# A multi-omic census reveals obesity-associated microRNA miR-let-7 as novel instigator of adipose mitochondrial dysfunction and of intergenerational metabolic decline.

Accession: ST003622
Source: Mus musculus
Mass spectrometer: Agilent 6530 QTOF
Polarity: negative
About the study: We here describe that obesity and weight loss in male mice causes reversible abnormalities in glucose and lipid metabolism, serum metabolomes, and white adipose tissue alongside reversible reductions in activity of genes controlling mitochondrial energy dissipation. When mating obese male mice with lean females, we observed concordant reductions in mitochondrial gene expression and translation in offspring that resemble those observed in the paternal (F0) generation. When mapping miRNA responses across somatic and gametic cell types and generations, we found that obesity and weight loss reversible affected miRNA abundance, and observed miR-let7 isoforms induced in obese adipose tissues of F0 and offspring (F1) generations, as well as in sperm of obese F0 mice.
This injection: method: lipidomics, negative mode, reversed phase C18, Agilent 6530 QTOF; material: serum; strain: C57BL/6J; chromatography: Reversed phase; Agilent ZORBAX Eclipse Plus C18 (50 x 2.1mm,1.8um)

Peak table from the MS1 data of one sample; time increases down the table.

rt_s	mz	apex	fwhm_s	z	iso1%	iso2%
52	1214.184	1.8e3	5	-	-	-
52	1031.974	1.5e3	4	-	-	-
52	1212.198	1.3e3	5	-	-	-
53	1051.952	2.0e3	5	-	-	-
53	689.410	1.6e3	6	-	-	-
53	1198.184	1.4e3	6	-	-	-
53	1226.213	1.2e3	5	-	-	-
53	1092.140	2.0e3	4	-	-	-
53	1077.985	1.4e3	4	-	-	-
54	1116.140	2.3e3	3	-	-	-
54	689.176	2.8e3	7	-	-	-
55	381.235	2.8e3	7	-	-	-
55	645.386	1.5e3	5	-	-	-
55	635.339	1.4e3	5	-	-	-
55	349.205	1.6e3	4	-	-	-
55	417.039	1.5e3	8	-	-	-
55	539.323	1.3e3	4	-	-	-
56	267.198	2.9e3	8	-	-	-
56	570.337	2.1e3	4	-	-	-
56	349.199	2.0e3	5	-	-	-
56	545.017	2.5e3	17	-	-	-
56	425.260	2.3e3	5	-	-	-
56	353.216	2.3e3	9	-	-	-
56	373.014	2.2e3	10	-	-	-
56	293.054	1.9e3	7	-	-	-
56	538.999	1.8e3	16	-	-	-
56	359.004	1.5e3	8	-	-	-
56	627.018	1.5e3	11	-	-	-
56	226.004	1.3e3	3	-	-	-
57	634.337	2.7e3	6	-	-	-
57	401.136	2.4e3	6	-	-	-
57	601.352	2.1e3	10	-	-	-
57	215.040	1.7e3	4	-	-	-
57	255.017	1.7e3	6	-	-	-
57	551.034	1.7e3	6	-	-	-
57	674.411	1.4e3	6	-	-	-
57	423.147	1.3e3	5	-	-	-
57	397.229	1.2e3	5	-	-	-
57	352.209	1.1e3	4	-	-	-
57	209.008	2.0e3	17	-	-	-
57	450.264	1.9e3	7	-	-	-
57	653.304	1.9e3	7	-	-	-
57	421.183	1.8e3	2	-	-	-
57	212.097	1.5e3	5	-	-	-
57	733.453	1.4e3	3	-	-	-
57	689.399	1.4e3	2	-	-	-
57	555.326	1.4e3	7	-	-	-
57	621.002	1.2e3	8	3	90	-
57	307.025	1.2e3	4	-	-	-
57	365.037	1.2e3	13	-	-	-
57	321.012	1.1e3	8	-	-	-
58	311.178	1.8e3	4	-	-	-
58	509.291	1.6e3	7	-	-	-
58	777.496	1.5e3	7	-	-	-
58	496.297	1.4e3	7	-	-	-
58	495.295	1.4e3	6	-	-	-
58	284.992	1.2e3	8	-	-	-
58	380.251	1.2e3	7	-	-	-
58	118.973	1.1e3	15	-	-	-
59	276.995	2.8e3	17	-	-	-
59	753.191	2.2e3	7	1	34	-
59	570.322	2.2e3	8	-	-	-
59	113.992	2.1e3	92	-	-	-
59	231.053	1.6e3	3	-	-	-
59	135.033	1.3e3	3	-	-	-
59	900.342	1.3e3	10	-	-	-
59	151.002	2.5e3	15	-	-	-
59	336.185	2.2e3	6	-	-	-
59	422.140	1.8e3	12	-	-	-
59	499.273	1.6e3	5	-	-	-
59	571.329	1.4e3	9	-	-	-
59	169.016	1.2e3	8	-	-	-
60	283.037	2.8e3	7	-	-	-
60	359.189	1.5e3	6	-	-	-
60	510.303	1.3e3	7	-	-	-
60	382.015	1.2e3	37	-	-	-
60	533.288	1.1e3	8	-	-	-
60	447.039	1.1e3	10	-	-	-
60	373.204	1.1e3	6	-	-	-
60	266.152	1.1e3	7	-	-	-
60	563.333	2.7e3	6	-	-	-
60	306.029	2.5e3	23	-	-	-
60	340.128	2.2e3	37	-	-	-
60	121.034	1.8e3	62	-	-	-
60	303.004	1.5e3	22	-	-	-
60	506.270	1.4e3	4	-	-	-
60	161.049	1.4e3	4	-	-	-
60	329.021	1.3e3	15	-	-	-
60	180.975	1.2e3	12	-	-	-
61	235.171	2.7e3	7	-	-	-
61	224.028	2.5e3	18	-	-	-
61	630.388	2.3e3	6	-	-	-
61	217.126	2.1e3	9	-	-	-
61	209.157	1.9e3	6	-	-	-
61	451.275	1.9e3	7	-	-	-
61	203.032	1.7e3	17	-	-	-
61	645.373	1.5e3	5	-	-	-
61	267.156	1.4e3	9	-	-	-
61	1080.005	1.4e3	4	-	-	-
61	231.050	1.3e3	6	-	-	-
61	227.205	1.3e3	6	-	-	-
61	173.042	1.2e3	7	-	-	-
61	294.186	1.7e3	7	-	-	-
61	337.223	1.5e3	7	-	-	-
61	598.341	1.4e3	12	-	-	-
61	647.354	1.3e3	7	-	-	-
61	665.395	1.2e3	4	-	-	-
61	473.271	1.1e3	5	-	-	-
61	777.489	1.1e3	4	-	-	-
62	824.355	1.6e3	11	-	-	-
62	217.165	1.3e3	7	-	-	-
62	186.042	1.1e3	20	-	-	-
62	271.104	1.1e3	6	-	-	-
62	222.156	1.1e3	7	-	-	-
62	568.331	2.7e3	11	1	49	-
62	269.091	2.3e3	20	-	-	-
62	564.330	2.1e3	10	-	-	-
62	294.183	1.9e3	8	-	-	-
62	608.351	1.9e3	4	-	-	-
62	565.332	1.5e3	10	-	-	-
62	844.449	1.1e3	5	-	-	-
63	279.233	2.5e3	15	-	-	-
63	818.340	1.9e3	10	1	46	-
63	220.085	1.5e3	25	-	-	-
63	297.088	1.0e3	11	-	-	-
63	1179.679	1.6e3	6	1	73	-
63	135.033	1.6e3	12	-	-	-
63	599.360	1.4e3	6	-	-	-
63	212.102	1.3e3	8	-	-	-
63	490.281	1.3e3	15	-	-	-
63	817.202	1.2e3	7	-	-	-
63	173.083	1.2e3	11	-	-	-
63	1203.674	1.2e3	4	-	-	-
63	134.050	1.1e3	7	-	-	-
63	280.107	1.1e3	18	-	-	-
64	1145.676	2.6e3	6	1	83	30
64	526.294	2.3e3	11	-	-	-
64	800.417	1.6e3	5	1	50	-
64	171.171	1.5e3	8	-	-	-
64	447.216	1.3e3	12	-	-	-
64	774.441	1.1e3	8	1	68	-
64	221.025	2.3e3	7	-	-	-
64	185.157	2.0e3	10	-	-	-
64	760.339	2.0e3	9	1	44	-
64	573.341	1.4e3	6	-	-	-
64	449.152	1.1e3	9	-	-	-
64	1203.681	1.1e3	6	-	-	-
64	423.146	1.1e3	4	-	-	-
65	718.408	2.0e3	5	-	-	-
65	361.164	1.6e3	7	-	-	-
65	183.009	1.1e3	8	-	-	-
65	528.310	2.5e3	7	-	-	-
65	557.331	2.5e3	12	-	-	-
65	425.240	2.0e3	5	-	-	-
65	227.203	1.5e3	4	-	-	-
66	155.005	2.8e3	25	-	-	-
66	519.295	2.1e3	8	-	-	-
66	292.030	2.5e3	4	-	-	-
66	352.217	2.0e3	30	-	-	-
66	583.299	1.7e3	3	-	-	-
66	431.202	1.5e3	3	-	-	-
66	423.151	1.2e3	9	-	-	-
66	569.331	1.2e3	3	-	-	-
67	766.357	1.4e3	11	-	-	-
67	730.418	1.3e3	9	1	67	-
67	255.012	1.1e3	5	-	-	-
67	321.217	2.6e3	4	-	-	-
67	756.396	2.4e3	5	1	49	-
67	133.036	1.4e3	17	-	-	-
67	202.041	1.3e3	2	-	-	-
67	433.219	1.2e3	3	-	-	-
67	365.034	1.2e3	19	-	-	-
68	353.210	2.1e3	3	-	-	-
68	337.230	1.6e3	25	-	-	-
68	482.156	1.3e3	30	-	-	-
68	369.219	1.1e3	5	-	-	-
68	401.136	2.1e3	5	-	-	-
68	559.293	2.0e3	8	-	-	-
68	138.023	1.7e3	27	-	-	-
68	335.210	1.5e3	4	-	-	-
68	174.007	1.4e3	3	-	-	-
68	505.280	1.3e3	2	-	-	-
68	288.014	1.1e3	3	-	-	-
69	674.393	2.6e3	7	-	-	-
69	294.189	1.7e3	3	-	-	-
69	266.154	1.1e3	6	-	-	-
69	606.361	1.9e3	9	-	-	-
69	511.312	1.8e3	6	-	-	-
69	600.357	1.1e3	5	-	-	-
70	1073.676	2.6e3	10	1	69	-
70	217.126	2.2e3	6	-	-	-
70	612.329	1.3e3	6	-	-	-
70	253.143	1.1e3	3	-	-	-
70	599.330	1.6e3	5	-	-	-
70	236.976	1.6e3	22	-	-	-
70	601.375	2.4e3	10	-	-	-
70	181.011	2.0e3	25	-	-	-
70	463.165	1.6e3	5	-	-	-
70	612.320	1.5e3	10	-	-	-
70	663.459	1.3e3	5	-	-	-
